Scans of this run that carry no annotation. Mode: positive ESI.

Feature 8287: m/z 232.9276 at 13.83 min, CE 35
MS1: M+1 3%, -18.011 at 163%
mz = [66.941,122.097,129.038,184.077]
intensity = [94,87,83,100]

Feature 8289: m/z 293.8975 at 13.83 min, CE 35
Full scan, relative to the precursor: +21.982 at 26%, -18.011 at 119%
mz = [59.589,63.648,67.224,69.935,76.806,77.921,112.344,115.503,126.486,133.328,133.550,173.459,266.314]
intensity = [16,17,19,20,19,16,21,17,21,17,19,100,17]

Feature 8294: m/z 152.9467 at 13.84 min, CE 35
mz = [51.807,51.840,102.021,108.044,118.688]
intensity = [47,49,100,99,52]

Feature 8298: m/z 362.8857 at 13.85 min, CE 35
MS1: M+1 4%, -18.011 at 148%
mz = [61.647,99.499,121.692,128.393,130.309,173.458,173.467,212.993,240.965,267.323]
intensity = [23,18,21,25,21,100,43,22,21,22]

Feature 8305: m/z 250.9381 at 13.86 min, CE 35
mz = [59.049,69.980,79.069,79.999,84.959,98.984,164.188,217.187]
intensity = [100,17,15,16,16,92,17,20]

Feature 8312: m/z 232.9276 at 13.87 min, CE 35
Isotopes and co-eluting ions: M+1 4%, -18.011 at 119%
mz = [55.264,69.491,87.070,101.914,107.346,108.056,109.655,163.385,173.458,193.417]
intensity = [22,23,22,25,23,23,22,26,100,26]

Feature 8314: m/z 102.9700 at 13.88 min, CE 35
mz = [56.965,63.928,66.951,86.060]
intensity = [22,11,11,100]

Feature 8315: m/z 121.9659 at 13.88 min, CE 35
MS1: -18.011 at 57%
mz = [80.049,93.057,94.065]
intensity = [59,100,84]

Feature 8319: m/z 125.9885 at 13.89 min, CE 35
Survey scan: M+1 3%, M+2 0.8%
mz = [56.964,84.959,102.970]
intensity = [55,100,14]

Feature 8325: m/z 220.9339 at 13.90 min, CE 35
mz = [55.429,66.435,70.832,84.219,87.044,88.483,90.976,103.406,110.324,147.340,147.348,147.358,147.367,147.376,147.402,173.458,173.464]
intensity = [18,17,22,19,22,17,100,18,18,18,34,45,31,30,21,29,26]

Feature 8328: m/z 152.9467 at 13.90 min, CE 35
mz = [54.033,76.104,102.021,107.000,108.044,126.054,130.016]
intensity = [44,48,65,100,87,87,66]

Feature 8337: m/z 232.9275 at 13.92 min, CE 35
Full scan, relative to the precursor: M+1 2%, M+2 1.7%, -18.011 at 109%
mz = [56.030,88.926,103.107,105.074,106.856,107.897,127.881,186.193,231.271]
intensity = [88,100,81,84,83,87,97,96,84]

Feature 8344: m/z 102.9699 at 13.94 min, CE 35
mz = [56.965,68.143,78.285,86.060]
intensity = [21,12,11,100]

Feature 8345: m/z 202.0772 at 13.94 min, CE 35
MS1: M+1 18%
mz = [84.982,96.991,102.091,103.913,202.077]
intensity = [3,3,5,4,100]

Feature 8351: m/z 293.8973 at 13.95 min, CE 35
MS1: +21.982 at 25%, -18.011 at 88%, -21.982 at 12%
mz = [62.576,64.818,66.236,87.623,89.152,110.862,130.732,145.500,173.458,173.467,173.656,201.436,284.370]
intensity = [24,20,23,23,21,21,22,22,100,51,26,27,22]

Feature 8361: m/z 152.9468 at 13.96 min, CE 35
mz = [88.990,102.021,107.001,108.044,130.017]
intensity = [76,87,100,62,56]

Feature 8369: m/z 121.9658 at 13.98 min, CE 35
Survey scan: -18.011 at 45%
mz = [80.049,93.057,94.065,121.966]
intensity = [92,100,84,86]

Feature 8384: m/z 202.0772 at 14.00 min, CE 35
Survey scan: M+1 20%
mz = [62.060,66.030,95.109,116.090,202.077]
intensity = [4,3,3,4,100]

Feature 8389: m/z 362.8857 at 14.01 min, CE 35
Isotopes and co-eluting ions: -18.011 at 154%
mz = [136.138,224.209,290.112,315.681]
intensity = [98,100,83,91]

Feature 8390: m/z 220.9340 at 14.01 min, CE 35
mz = [56.965,56.980,63.076,82.010,90.976,158.091]
intensity = [28,19,21,19,100,20]

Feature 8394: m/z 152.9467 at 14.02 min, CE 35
mz = [50.961,102.021,107.000,108.044,113.143,130.016]
intensity = [43,100,78,51,41,95]

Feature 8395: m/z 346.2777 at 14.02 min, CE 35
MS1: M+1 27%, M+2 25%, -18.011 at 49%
mz = [75.026,93.036,95.856,117.073,174.819,192.846,254.143,286.218,304.229]
intensity = [63,100,17,39,18,16,17,23,97]

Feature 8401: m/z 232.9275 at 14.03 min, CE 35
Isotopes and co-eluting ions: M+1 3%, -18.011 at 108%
mz = [55.185,64.013,79.211,84.256,106.342,173.458,175.239,194.567,215.080]
intensity = [49,50,52,54,50,100,49,49,59]

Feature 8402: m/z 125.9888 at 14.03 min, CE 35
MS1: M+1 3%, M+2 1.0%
mz = [53.038,56.964,71.012,84.959,102.970,120.980,125.986]
intensity = [4,57,4,100,17,4,3]

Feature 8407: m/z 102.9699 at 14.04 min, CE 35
mz = [51.406,53.069,53.881,62.457,86.060,97.276]
intensity = [15,13,11,14,100,13]

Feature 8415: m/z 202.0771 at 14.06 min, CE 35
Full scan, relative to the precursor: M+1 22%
mz = [102.091,107.064,202.077]
intensity = [3,3,100]

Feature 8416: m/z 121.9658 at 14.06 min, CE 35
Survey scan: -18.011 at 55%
mz = [62.929,75.061,79.054,80.049,94.065]
intensity = [68,74,55,100,93]

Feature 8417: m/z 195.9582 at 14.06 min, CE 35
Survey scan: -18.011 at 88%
mz = [73.028,89.059,90.063,93.098,144.829,164.014]
intensity = [100,84,82,65,63,67]

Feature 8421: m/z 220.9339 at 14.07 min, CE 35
mz = [60.261,75.750,87.211,90.976,108.270,126.492,140.156,142.918,147.312,148.741,161.767,173.460]
intensity = [19,22,21,90,20,20,20,19,21,22,22,100]

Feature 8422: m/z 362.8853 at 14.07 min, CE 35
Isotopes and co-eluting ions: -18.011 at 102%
mz = [84.978,126.993,180.191,209.149,333.817,356.809,359.892]
intensity = [85,98,81,95,84,100,82]

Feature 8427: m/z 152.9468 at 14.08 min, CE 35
mz = [50.093,78.843,107.000,110.344,110.727,127.485,128.107,130.016,131.541]
intensity = [54,48,90,51,57,58,53,100,52]

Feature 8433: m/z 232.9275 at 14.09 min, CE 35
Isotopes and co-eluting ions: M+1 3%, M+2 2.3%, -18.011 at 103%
mz = [55.462,84.959,92.928,95.509,100.277,104.816,122.747,173.457,173.466,174.714,185.461,194.764,203.570]
intensity = [29,33,28,35,34,30,30,100,71,29,32,29,32]

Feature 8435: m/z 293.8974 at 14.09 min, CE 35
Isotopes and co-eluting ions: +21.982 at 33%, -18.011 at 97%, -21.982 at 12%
mz = [70.012,75.348,97.138,97.995,147.335,147.353,147.363,147.372,147.382,147.390,158.346,164.512,173.458,173.466]
intensity = [43,50,44,45,51,81,100,88,41,43,49,62,100,49]

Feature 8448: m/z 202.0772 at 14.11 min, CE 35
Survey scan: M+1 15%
mz = [60.068,64.068,91.117,114.031,153.969,202.077]
intensity = [4,3,3,3,3,100]

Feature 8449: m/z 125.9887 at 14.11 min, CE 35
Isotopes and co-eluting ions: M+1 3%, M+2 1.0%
mz = [53.038,56.049,56.964,71.012,81.033,84.959,102.970,120.980,125.986]
intensity = [6,3,58,5,4,100,21,5,4]

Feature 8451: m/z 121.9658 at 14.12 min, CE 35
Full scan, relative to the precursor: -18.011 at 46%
mz = [51.432,55.162,67.552,69.591,78.721,79.311,80.049,84.132,86.519,110.215,110.225]
intensity = [77,71,64,61,84,61,100,75,67,70,71]

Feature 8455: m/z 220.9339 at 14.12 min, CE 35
mz = [89.042,90.976,148.942]
intensity = [22,100,20]

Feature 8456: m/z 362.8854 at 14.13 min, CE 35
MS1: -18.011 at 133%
mz = [97.970,148.196,187.023,222.214,250.890]
intensity = [88,93,100,99,97]

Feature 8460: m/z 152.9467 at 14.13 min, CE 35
mz = [62.046,88.990,102.021,107.000,108.044,109.088,119.887,130.016]
intensity = [46,60,100,76,56,46,46,95]

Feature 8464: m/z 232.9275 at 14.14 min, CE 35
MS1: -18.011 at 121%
mz = [78.308,79.106,91.891,105.162,143.413,152.718,173.457,173.466]
intensity = [39,38,42,45,46,44,100,73]

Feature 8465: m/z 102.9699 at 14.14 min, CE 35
mz = [59.179,59.200,68.012,86.060,92.725]
intensity = [11,10,11,100,11]

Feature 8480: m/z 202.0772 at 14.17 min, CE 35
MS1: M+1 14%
mz = [62.987,75.030,172.869,202.077]
intensity = [3,3,3,100]

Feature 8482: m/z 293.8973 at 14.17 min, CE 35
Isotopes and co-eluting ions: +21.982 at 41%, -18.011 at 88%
mz = [95.749,97.672,100.773,147.329,147.338,147.346,147.355,147.365,147.373,147.382,147.441,173.462,243.858,263.231,289.497]
intensity = [35,31,29,38,42,65,100,74,37,33,40,72,34,28,34]

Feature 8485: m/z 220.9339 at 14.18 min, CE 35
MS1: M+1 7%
mz = [60.214,68.160,85.496,90.976,94.904,147.598,154.678,173.462,199.056,211.644]
intensity = [18,19,17,86,18,18,19,100,18,19]

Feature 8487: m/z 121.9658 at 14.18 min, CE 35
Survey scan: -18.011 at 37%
mz = [52.830,60.245,62.929,102.312,119.418]
intensity = [60,63,100,76,66]

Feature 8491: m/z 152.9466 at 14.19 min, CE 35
mz = [53.038,53.915,58.987,60.888,62.998,74.099,75.032,88.990,102.021,107.000,108.044,110.041,130.016,143.993]
intensity = [51,49,49,46,52,48,49,66,94,75,100,51,77,58]

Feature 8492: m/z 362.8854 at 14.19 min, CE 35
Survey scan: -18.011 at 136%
mz = [70.439,75.687,92.154,101.708,103.774,106.760,107.206,154.164,156.782,161.981,164.350,173.456,173.466,179.722,322.300]
intensity = [24,26,24,27,26,25,23,24,26,29,25,100,71,27,34]

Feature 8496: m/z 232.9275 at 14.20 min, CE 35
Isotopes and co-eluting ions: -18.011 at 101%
mz = [53.940,54.048,147.892,182.032,222.152]
intensity = [100,96,97,92,87]

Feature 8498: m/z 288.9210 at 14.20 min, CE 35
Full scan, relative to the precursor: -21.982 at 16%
mz = [57.070,84.959,90.976,171.137,237.908]
intensity = [86,42,88,100,52]

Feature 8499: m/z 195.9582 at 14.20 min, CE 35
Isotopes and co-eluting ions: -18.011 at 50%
mz = [55.948,57.618,65.344,67.107,73.028,93.149,129.248,135.682,145.179,147.328,147.336,147.345,147.354,147.363,147.372,147.382,147.408,173.460]
intensity = [30,33,29,31,51,29,36,38,40,29,43,49,100,75,55,36,37,77]

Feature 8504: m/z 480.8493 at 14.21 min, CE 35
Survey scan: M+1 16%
mz = [122.040,282.904,350.892]
intensity = [38,100,80]

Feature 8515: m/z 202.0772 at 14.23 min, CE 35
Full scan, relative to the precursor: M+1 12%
mz = [65.099,117.655,120.111,125.352,151.085,161.600,164.619,173.458,202.077]
intensity = [3,4,3,3,3,3,3,12,100]

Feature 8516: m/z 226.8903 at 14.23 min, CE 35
mz = [55.914,87.063,100.112,188.813]
intensity = [27,29,100,28]

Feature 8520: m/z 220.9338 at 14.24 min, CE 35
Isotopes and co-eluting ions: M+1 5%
mz = [55.041,64.993,71.074,90.976]
intensity = [21,24,23,100]

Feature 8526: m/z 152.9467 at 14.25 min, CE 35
mz = [80.049,95.880,102.021,107.000,108.044,130.016]
intensity = [59,56,57,64,100,55]

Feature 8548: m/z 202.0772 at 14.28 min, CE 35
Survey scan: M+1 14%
mz = [52.043,58.891,75.896,106.890,108.098,108.108,162.109,187.997,202.077]
intensity = [4,3,3,3,3,3,3,3,100]

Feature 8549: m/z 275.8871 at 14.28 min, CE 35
mz = [84.959,137.179,210.907,231.206]
intensity = [100,58,61,59]

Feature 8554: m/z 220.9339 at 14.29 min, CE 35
mz = [90.976,156.137,183.109,184.050]
intensity = [100,15,15,14]

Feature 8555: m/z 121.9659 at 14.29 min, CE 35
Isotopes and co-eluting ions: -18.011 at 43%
mz = [64.090,93.057,94.065]
intensity = [65,100,100]

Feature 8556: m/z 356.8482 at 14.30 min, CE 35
mz = [65.356,88.618,90.976,92.383,94.973,147.343,147.352,147.360,147.369,173.456,173.464,247.615,336.263]
intensity = [44,50,54,43,50,54,71,100,62,57,89,49,49]

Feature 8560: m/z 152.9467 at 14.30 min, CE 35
mz = [88.990,102.021,103.087,107.000,108.044,130.016]
intensity = [58,76,30,100,57,68]

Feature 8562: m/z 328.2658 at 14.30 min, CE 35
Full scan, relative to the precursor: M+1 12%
mz = [60.025,75.026,89.059,93.036,98.984,99.016,117.073,146.069,149.993]
intensity = [14,45,22,63,100,13,18,16,13]

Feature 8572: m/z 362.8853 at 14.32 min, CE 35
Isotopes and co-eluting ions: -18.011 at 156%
mz = [108.077,139.101,164.920,202.022,207.205,215.815,236.777]
intensity = [75,69,100,73,71,70,65]

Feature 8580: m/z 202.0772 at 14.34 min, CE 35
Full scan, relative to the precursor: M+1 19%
mz = [52.703,55.145,57.538,58.385,64.953,66.599,72.388,92.344,173.463,193.756,196.756,202.077]
intensity = [4,3,3,3,3,3,3,3,11,4,3,100]

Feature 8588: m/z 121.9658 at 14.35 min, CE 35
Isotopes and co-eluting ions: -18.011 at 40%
mz = [62.929,89.013,93.057,94.065]
intensity = [100,57,77,81]

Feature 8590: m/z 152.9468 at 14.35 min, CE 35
mz = [54.982,80.083,102.021,107.001,108.044,110.908,130.016]
intensity = [44,48,89,72,86,39,100]

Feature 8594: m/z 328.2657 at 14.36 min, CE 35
mz = [70.945,75.026,89.059,93.036,98.984,117.073,139.123]
intensity = [15,45,15,64,100,21,13]

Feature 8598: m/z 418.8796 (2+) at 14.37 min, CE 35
mz = [90.976,134.962,146.096,149.023,157.269,173.461,195.103,250.344,282.903,297.229,299.640,341.309,350.892,354.676,458.633,466.380,491.861,726.965]
intensity = [23,18,18,100,20,90,20,20,49,21,21,24,44,23,23,23,25,24]

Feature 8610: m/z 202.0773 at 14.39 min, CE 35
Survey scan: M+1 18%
mz = [55.075,59.977,141.000,179.206,202.077]
intensity = [3,3,3,3,100]

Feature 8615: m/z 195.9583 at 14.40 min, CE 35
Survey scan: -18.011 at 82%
mz = [59.985,65.007,65.932,81.094,103.022]
intensity = [91,100,96,88,91]

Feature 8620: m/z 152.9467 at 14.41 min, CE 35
mz = [54.954,75.906,84.910,85.998,107.000,108.044,130.016]
intensity = [81,77,78,88,96,86,100]

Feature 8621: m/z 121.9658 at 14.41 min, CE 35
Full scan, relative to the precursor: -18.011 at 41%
mz = [62.929,75.052,93.057,121.966]
intensity = [100,45,70,56]

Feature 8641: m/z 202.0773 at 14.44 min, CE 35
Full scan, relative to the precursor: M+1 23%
mz = [55.388,72.163,73.853,88.657,109.501,118.571,119.297,120.631,131.736,148.623,173.461,185.470,202.077]
intensity = [3,3,3,3,3,3,3,3,3,3,26,4,100]

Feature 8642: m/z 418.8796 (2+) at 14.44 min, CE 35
mz = [127.520,147.337,147.344,147.354,147.363,147.371,149.023,159.910,161.669,164.412,173.462,199.653,234.124,282.904,290.385,350.892,402.930,633.772]
intensity = [26,36,40,44,66,39,100,26,25,26,57,31,26,54,31,77,36,29]

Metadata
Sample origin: Homo sapiens
Instrument: Obitrap ID-X Tribrid
Sample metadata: method: HILIC, positive ESI, metabolomics; clinical group: deceased body donor; material: tibial bone; time: 219 days post-mortem; decomposition stage: Skeletonised
Study: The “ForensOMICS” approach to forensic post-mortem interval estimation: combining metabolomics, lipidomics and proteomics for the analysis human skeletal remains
